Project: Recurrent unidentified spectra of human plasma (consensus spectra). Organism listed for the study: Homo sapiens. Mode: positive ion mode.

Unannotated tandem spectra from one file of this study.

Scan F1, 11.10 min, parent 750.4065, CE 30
750.4057 67
708.3442 20
707.8424 44
707.3383 63
611.3865 29
516.2478 20
473.1063 24
370.2430 31
370.2069 27
299.1698 40
257.1589 21
242.1480 61
226.1530 40
225.1214 26
175.0319 37
131.1155 63
129.0999 89
86.0939 100

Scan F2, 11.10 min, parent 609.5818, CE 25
605.3291 16
605.0788 13
596.6718 25
596.3381 50
596.0037 54
564.3203 38
563.9869 83
563.6526 100
531.6361 18
531.3009 26
473.1062 24
440.1771 13
259.1021 15
239.1012 44
182.0795 81
165.0528 19
136.0738 48
70.0631 19

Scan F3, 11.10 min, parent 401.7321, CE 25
385.2445 18
385.2074 12
383.3304 11
379.0202 21
361.0102 22
357.0538 14
266.9108 23
248.8999 35
234.1231 26
225.1092 23
175.0333 39
133.0848 21
132.1009 100
103.0380 18
88.0382 16
87.0541 21
86.0953 84
72.0796 53

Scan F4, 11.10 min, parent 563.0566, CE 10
563.0562 100
559.5526 1
559.3062 1

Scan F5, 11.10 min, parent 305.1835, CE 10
305.1832 100
175.0342 1

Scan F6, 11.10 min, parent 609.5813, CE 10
609.5809 100
606.0811 3
605.8305 8
605.5793 14
605.3290 21
605.0780 15
598.3291 2
564.8138 5
564.5631 11
564.3129 10
531.6354 2
531.3004 3
440.1762 8
353.1445 5
296.1224 2
239.1008 9
182.0791 21
136.0734 3

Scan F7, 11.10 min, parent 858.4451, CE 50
330.1450 20
318.1453 24
302.1503 29
290.1503 30
229.1550 13
192.1023 40
181.0976 12
174.0917 12
171.1134 14
162.0918 10
129.1026 16
110.0718 11
110.0605 12
86.0969 12
84.0814 35
84.0448 16
72.0813 21
70.0657 100

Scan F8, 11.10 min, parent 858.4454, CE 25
804.4128 28
786.4014 9
774.4026 20
696.3915 17
594.2772 10
576.2664 48
558.2558 19
546.2557 28
510.2563 8
468.2449 14
447.2237 18
429.2130 9
358.1975 13
348.1557 18
340.1867 13
330.1452 14
229.1549 100
132.1023 16

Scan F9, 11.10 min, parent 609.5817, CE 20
605.5798 19
605.3293 37
605.0791 26
596.6715 14
596.3377 30
596.0028 29
563.9862 26
563.6522 39
531.3012 14
473.1062 23
440.1765 27
353.1443 17
296.1227 15
259.1025 15
239.1010 58
182.0793 100
165.0525 14
136.0736 51

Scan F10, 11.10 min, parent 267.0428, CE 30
238.9165 7
226.9541 7
220.9060 26
210.9218 9
202.8954 6
192.9109 8
177.0206 6
170.0262 19
159.0101 23
152.0154 61
140.9994 37
131.9739 59
129.9947 7
123.9841 6
120.0804 14
113.9633 100
111.9840 19
97.9684 5

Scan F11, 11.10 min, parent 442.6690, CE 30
442.6685 3
396.0825 5
386.1268 14
385.1559 7
377.1223 3
363.1228 2
329.1144 3
244.0931 3
148.0605 2
133.0607 4
132.1019 4
102.0551 10
88.0395 9
87.0998 5
86.0966 100
84.0444 4
72.0810 5
70.0651 3

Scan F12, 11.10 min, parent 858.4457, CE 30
576.2661 28
558.2564 17
546.2556 30
468.2450 11
447.2238 19
429.2138 16
419.2292 8
417.2133 14
348.1556 34
340.1867 9
330.1449 36
318.1449 19
302.1504 10
237.1236 8
229.1549 100
209.0925 12
132.1023 25
70.0657 22
